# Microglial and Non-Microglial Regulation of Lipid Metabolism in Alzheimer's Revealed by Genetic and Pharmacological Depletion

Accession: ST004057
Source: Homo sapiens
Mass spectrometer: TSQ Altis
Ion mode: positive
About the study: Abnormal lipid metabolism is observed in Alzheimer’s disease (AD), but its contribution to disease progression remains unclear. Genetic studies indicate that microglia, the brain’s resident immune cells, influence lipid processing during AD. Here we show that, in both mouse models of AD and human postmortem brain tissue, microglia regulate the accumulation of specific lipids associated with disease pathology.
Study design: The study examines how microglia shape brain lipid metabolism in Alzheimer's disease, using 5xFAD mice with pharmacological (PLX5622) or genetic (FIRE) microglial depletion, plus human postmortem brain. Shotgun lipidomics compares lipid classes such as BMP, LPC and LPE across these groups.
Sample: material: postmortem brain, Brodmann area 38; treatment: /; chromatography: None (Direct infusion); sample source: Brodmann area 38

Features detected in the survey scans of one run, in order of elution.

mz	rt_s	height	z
556.3	4	6.0e5	-
729.8	5	3.4e5	-
858.1	5	3.1e5	-
577.8	6	3.1e5	-
613.7	7	4.4e5	-
918.8	7	2.9e5	-
940.2	7	2.8e5	-
612.2	8	3.7e5	-
657.3	9	8.0e5	-
624.6	9	4.1e5	-
664.0	9	3.7e5	-
648.4	10	4.2e5	-
691.7	10	3.0e5	-
598.0	11	5.5e5	-
934.2	11	2.8e5	-
687.7	12	4.9e5	-
643.9	12	2.8e5	-
609.1	13	6.1e5	-
951.3	13	3.1e5	-
972.8	13	3.0e5	-
538.0	14	6.3e5	-
645.7	14	5.1e5	-
670.7	14	4.2e5	-
619.0	14	4.2e5	-
629.9	14	3.3e5	-
628.6	14	3.0e5	-
730.2	15	4.6e5	-
685.0	15	4.5e5	-
542.0	15	3.5e5	-
659.0	15	3.4e5	-
639.8	15	3.0e5	-
576.8	16	5.0e5	-
641.6	16	3.6e5	-
665.7	16	3.3e5	-
890.0	16	2.9e5	-
660.5	16	2.9e5	-
685.8	17	3.8e5	-
729.4	17	3.5e5	-
556.5	17	3.4e5	-
673.5	17	2.7e5	-
841.4	21	3.3e5	-
747.9	23	3.3e5	-
753.4	24	7.1e5	-
662.1	24	3.2e5	-
661.1	24	3.1e5	-
559.2	25	3.9e5	-
844.3	26	3.6e5	-
551.0	26	3.1e5	-
537.3	26	3.0e5	-
638.2	26	2.8e5	-
595.0	27	3.8e5	-
607.0	28	3.8e5	-
703.8	28	3.1e5	-
831.2	28	2.9e5	-
872.0	28	2.7e5	-
550.1	29	5.2e5	-
913.5	29	3.8e5	-
689.0	29	3.4e5	-
731.9	29	3.4e5	-
577.2	29	3.3e5	-
845.1	29	2.9e5	-
874.3	29	2.9e5	-
630.0	29	2.8e5	-
677.9	30	3.3e5	-
639.0	30	3.1e5	-
939.0	30	3.0e5	-
887.1	30	2.8e5	1
655.9	30	2.8e5	-
726.5	31	1.0e6	-
870.4	31	6.3e5	-
777.0	31	4.9e5	-
869.4	31	4.5e5	-
589.6	31	3.9e5	-
922.6	31	2.9e5	-
857.5	31	2.9e5	-
949.7	31	2.8e5	-
563.4	31	2.8e5	-
953.1	31	2.7e5	1
745.3	32	3.4e5	-
750.2	32	3.4e5	-
827.2	32	3.3e5	-
687.4	32	3.2e5	-
839.0	32	2.8e5	-
592.3	33	4.0e5	-
751.8	33	3.6e5	-
834.2	33	3.4e5	-
661.2	33	3.3e5	-
710.3	33	3.2e5	-
615.6	33	3.1e5	-
963.0	33	3.1e5	-
910.6	33	3.0e5	-
903.9	33	2.8e5	-
924.6	33	2.7e5	-
901.8	34	3.6e5	-
943.8	34	3.5e5	-
846.8	34	3.5e5	-
716.8	34	3.4e5	-
861.5	34	3.1e5	-
602.0	34	2.7e5	-
838.3	35	3.2e5	-
926.8	35	3.1e5	-
927.9	35	3.1e5	-
881.6	35	2.9e5	-
951.1	35	2.8e5	-
703.5	36	3.4e5	-
600.9	36	3.3e5	-
625.8	36	3.3e5	-
909.6	36	3.0e5	-
509.3	36	2.8e5	-
595.3	37	5.9e5	-
585.1	37	4.7e5	-
606.1	37	4.3e5	-
746.3	37	4.2e5	-
674.0	37	3.8e5	-
647.0	37	3.4e5	-
634.9	37	2.9e5	-
987.6	37	2.9e5	-
866.1	37	2.9e5	-
920.9	37	2.7e5	-
752.4	38	8.0e5	-
943.4	38	3.8e5	-
744.7	38	3.2e5	-
638.5	38	3.0e5	-
705.7	39	3.9e5	-
633.8	39	3.7e5	-
691.6	39	3.4e5	-
568.4	39	3.2e5	-
863.4	39	3.0e5	-
659.3	39	2.8e5	-
592.9	40	3.8e5	-
829.4	40	3.4e5	-
578.4	40	2.8e5	-
882.6	40	2.8e5	-
837.5	41	6.0e5	-
953.5	41	3.7e5	1
665.6	41	3.4e5	-
860.9	41	3.0e5	-
996.8	41	2.8e5	1
581.3	41	2.8e5	-
906.3	42	3.6e5	-
853.4	42	3.1e5	-
616.1	42	3.1e5	1
838.0	42	3.0e5	-
544.3	42	2.9e5	-
897.4	42	2.9e5	-
623.6	43	4.0e5	-
747.7	43	3.8e5	-
535.3	43	3.5e5	-
822.0	43	3.5e5	-
728.8	43	3.3e5	-
701.6	43	3.1e5	-
618.8	43	2.9e5	-
879.9	43	2.8e5	-
659.6	43	2.8e5	-
724.8	44	5.7e5	-
539.3	44	4.8e5	-
836.0	44	3.3e5	-
893.5	44	3.0e5	-
663.4	44	3.0e5	-
943.0	44	2.8e5	-
897.8	44	2.8e5	-
925.9	45	3.8e5	-
827.6	45	3.6e5	-
671.9	45	3.1e5	-
780.9	46	4.6e5	-
901.5	46	3.3e5	-
572.2	46	3.2e5	-
904.9	46	3.1e5	1
883.7	46	2.9e5	-
979.5	46	2.8e5	-
665.1	47	3.2e5	-
909.4	47	2.9e5	-
657.7	47	2.9e5	-
651.4	48	1.9e6	1
824.6	48	5.6e5	-
823.8	48	4.0e5	-
637.6	48	2.8e5	-
777.5	49	5.3e5	-
981.5	49	4.7e5	-
749.2	49	3.9e5	-
639.2	49	3.5e5	-
552.5	49	3.2e5	-
865.5	49	2.9e5	-
563.4	50	3.4e5	-
900.4	50	3.3e5	-
653.9	50	3.2e5	-
861.6	50	3.1e5	-
721.6	50	3.1e5	-
688.0	50	2.9e5	-
878.4	50	2.8e5	-
715.3	50	2.8e5	-
711.4	51	7.6e5	-
890.7	51	6.8e5	1
750.1	51	3.9e5	-
647.5	51	3.7e5	-
889.5	51	3.2e5	-
826.3	51	3.1e5	-
732.8	51	3.0e5	-
856.4	51	3.0e5	-
553.5	51	2.8e5	-
